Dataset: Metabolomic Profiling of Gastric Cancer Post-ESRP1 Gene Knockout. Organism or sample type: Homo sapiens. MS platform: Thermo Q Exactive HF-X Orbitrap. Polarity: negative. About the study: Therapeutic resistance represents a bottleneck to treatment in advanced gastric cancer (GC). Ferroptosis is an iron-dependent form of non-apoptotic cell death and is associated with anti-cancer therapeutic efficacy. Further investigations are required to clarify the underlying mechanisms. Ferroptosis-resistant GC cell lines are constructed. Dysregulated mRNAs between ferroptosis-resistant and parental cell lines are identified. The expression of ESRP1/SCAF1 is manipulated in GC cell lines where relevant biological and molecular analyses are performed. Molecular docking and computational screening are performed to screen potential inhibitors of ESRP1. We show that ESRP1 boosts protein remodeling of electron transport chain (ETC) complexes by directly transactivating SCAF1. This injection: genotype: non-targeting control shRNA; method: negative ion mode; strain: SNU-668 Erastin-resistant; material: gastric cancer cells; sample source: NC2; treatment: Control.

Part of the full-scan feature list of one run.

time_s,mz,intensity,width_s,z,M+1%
441,377.767,9.3e5,2,-,-
441,138.933,7.5e5,5,-,-
442,350.748,3.3e6,4,-,-
442,144.912,3.1e6,6,-,-
442,402.722,2.2e6,4,-,-
442,304.825,2.2e6,6,-,-
442,357.779,1.9e6,5,-,-
442,414.748,1.9e6,4,-,-
442,378.690,1.7e6,5,-,-
442,351.756,1.5e6,3,-,-
442,378.763,1.3e6,4,-,-
442,396.750,1.2e6,6,-,-
442,293.783,1.2e6,2,-,-
442,333.779,1.1e6,3,-,-
442,396.661,9.1e5,3,-,-
442,414.654,3.2e6,4,-,-
442,199.860,3.0e6,5,-,-
442,294.796,2.9e6,6,-,-
442,388.719,2.6e6,6,1,38
442,204.848,2.5e6,4,-,-
442,130.860,2.4e6,6,-,-
442,330.785,2.4e6,5,-,-
442,155.873,2.3e6,6,-,-
442,324.737,1.9e6,2,-,-
442,157.870,1.9e6,5,-,-
442,356.803,1.8e6,5,-,-
442,226.744,1.8e6,4,-,-
442,395.691,1.7e6,4,-,-
442,333.758,1.7e6,4,-,-
442,410.712,1.7e6,5,-,-
442,266.764,1.6e6,4,-,-
442,335.819,1.6e6,6,-,-
442,356.783,1.5e6,3,-,-
442,234.772,1.5e6,5,-,-
442,308.773,1.5e6,6,-,-
442,420.689,1.5e6,4,-,-
442,453.699,1.3e6,3,-,-
442,394.664,1.2e6,4,-,-
442,472.644,1.1e6,3,-,-
442,504.634,1.1e6,4,-,-
442,284.841,1.0e6,4,-,-
443,282.770,3.3e6,5,-,-
443,331.782,3.1e6,4,-,-
443,376.766,2.9e6,4,-,-
443,96.927,2.9e6,9,-,-
443,394.691,2.8e6,4,-,-
443,354.806,2.7e6,4,-,-
443,342.786,2.6e6,6,-,-
443,416.651,2.6e6,4,-,-
443,492.608,2.1e6,3,-,-
443,405.720,2.1e6,4,-,-
443,376.693,1.9e6,5,-,-
443,399.686,1.9e6,3,-,-
443,380.687,1.8e6,4,-,-
443,500.639,1.6e6,3,-,-
443,430.717,1.6e6,4,-,-
443,353.785,1.6e6,3,-,-
443,280.773,1.5e6,5,-,-
443,306.822,1.2e6,5,-,-
443,130.882,1.2e6,2,-,-
443,353.742,1.1e6,3,-,-
443,493.608,1.1e6,3,-,-
443,431.738,9.9e5,4,-,-
443,402.695,9.8e5,4,-,-
443,436.709,3.6e6,5,-,-
443,309.801,3.3e6,5,-,-
443,130.916,3.0e6,4,-,-
443,355.782,3.0e6,5,-,-
443,114.919,3.0e6,18,-,-
443,423.686,2.6e6,4,-,-
443,437.709,2.6e6,3,-,-
443,490.610,2.6e6,3,-,-
443,341.790,2.5e6,5,-,-
443,334.755,2.4e6,4,-,-
443,226.871,2.3e6,3,-,-
443,412.657,2.3e6,4,1,40
443,400.682,2.2e6,3,-,-
443,157.944,2.0e6,5,-,-
443,409.715,2.0e6,4,-,-
443,474.642,2.0e6,3,-,-
443,438.706,2.0e6,4,-,-
443,415.655,1.7e6,3,-,-
443,418.648,1.6e6,4,-,-
443,272.756,1.6e6,3,-,-
443,451.702,1.6e6,4,-,-
443,156.966,1.5e6,9,-,-
443,398.747,1.5e6,5,-,-
443,510.667,1.2e6,4,-,-
443,449.704,1.1e6,4,-,-
443,392.694,9.4e5,3,-,-
443,80.077,8.4e5,7,-,-
444,398.685,3.1e6,4,-,-
444,208.843,2.7e6,4,-,-
444,435.712,2.3e6,5,-,-
444,494.605,2.1e6,3,-,-
444,416.746,1.9e6,4,-,-
444,417.652,1.9e6,3,-,-
444,502.636,1.6e6,5,-,-
444,236.904,1.5e6,4,-,-
444,286.765,1.5e6,5,-,-
444,466.659,1.4e6,3,-,-
444,280.788,1.4e6,5,-,-
444,136.880,1.4e6,4,-,-
444,303.093,1.3e6,8,-,-
444,476.639,1.3e6,2,-,-
444,418.743,1.2e6,3,-,-
444,397.689,2.5e6,4,-,-
444,337.796,1.8e6,4,-,-
444,365.810,1.3e6,5,-,-
444,169.934,1.1e6,10,-,-
444,338.817,1.1e6,6,-,-
445,440.746,3.4e6,5,-,-
445,111.926,2.3e6,19,-,-
445,441.746,1.8e6,4,-,-
445,139.923,1.8e6,8,-,-
445,216.874,1.6e6,7,-,-
445,471.759,1.3e6,6,-,-
445,297.911,9.6e5,10,-,-
445,451.775,2.8e6,2,-,-
445,352.815,2.7e6,2,-,-
445,362.844,2.1e6,5,-,-
445,556.724,1.6e6,1,-,-
445,558.721,1.5e6,2,-,-
446,577.782,3.3e6,3,-,-
446,466.795,3.2e6,4,1,35
446,461.805,2.8e6,4,-,-
446,574.784,2.4e6,3,-,-
446,137.944,2.2e6,5,-,-
446,328.858,2.0e6,5,-,-
446,567.753,1.8e6,4,-,-
446,569.751,1.3e6,5,-,-
446,682.731,1.1e6,4,-,-
446,446.833,1.0e6,3,-,-
446,489.820,9.7e5,4,-,-
446,565.755,8.9e5,4,-,-
446,497.851,8.3e5,3,-,-
446,550.783,8.0e5,3,-,-
446,329.859,7.3e5,5,-,-
446,104.959,3.6e6,4,-,-
446,584.812,3.5e6,3,-,-
446,454.864,3.5e6,3,1,47
446,163.001,3.4e6,4,-,-
446,236.932,3.3e6,3,-,-
446,585.814,2.3e6,2,-,-
446,228.900,2.2e6,5,-,-
446,393.900,2.1e6,3,-,-
446,595.842,2.1e6,2,-,-
446,476.825,2.1e6,4,1,43
446,372.873,1.9e6,3,-,-
446,251.925,1.8e6,5,-,-
446,575.785,1.6e6,3,-,-
446,253.922,1.4e6,5,-,-
446,453.868,1.3e6,3,-,-
446,385.869,1.3e6,6,-,-
446,332.852,1.1e6,5,-,-
446,507.880,1.1e6,2,-,-
446,499.849,1.1e6,4,-,-
446,139.941,1.1e6,4,-,-
446,509.877,9.8e5,2,-,-
446,672.796,9.5e5,2,-,-
446,121.949,8.2e5,4,-,-
446,179.991,7.7e5,5,-,-
446,530.789,7.7e5,3,-,-
446,603.801,7.3e5,2,-,-
446,680.733,7.0e5,2,-,-
446,416.889,6.8e5,2,-,-
446,498.852,6.7e5,2,-,-
446,559.815,5.8e5,2,-,-
446,491.891,3.6e6,3,-,-
446,500.919,3.5e6,2,-,-
446,464.892,3.4e6,3,1,41
446,462.895,3.3e6,2,-,-
446,173.030,3.1e6,3,-,-
446,493.888,2.9e6,2,-,-
446,494.885,2.3e6,2,1,27
446,452.866,2.2e6,4,-,-
446,594.841,2.1e6,2,-,-
446,501.920,2.1e6,2,-,-
446,502.916,2.0e6,2,-,-
446,226.966,1.9e6,2,-,-
446,606.869,1.8e6,2,1,63
446,463.896,1.7e6,2,-,-
446,472.924,1.7e6,2,-,-
446,568.844,1.6e6,2,-,-
446,395.897,1.6e6,3,-,-
446,164.998,1.6e6,4,-,-
446,576.875,1.3e6,2,-,-
446,254.974,1.2e6,3,-,-
446,560.813,1.0e6,3,-,-
446,350.912,1.0e6,2,-,-
446,145.035,9.8e5,4,-,-
446,102.988,9.7e5,3,-,-
446,558.815,9.4e5,3,-,-
446,577.876,8.7e5,2,-,-
446,692.760,6.7e5,3,-,-
446,339.887,6.6e5,2,-,-
446,150.980,5.6e5,4,-,-
446,426.837,5.5e5,2,-,-
446,528.794,5.1e5,2,-,-
447,114.988,3.7e6,3,-,-
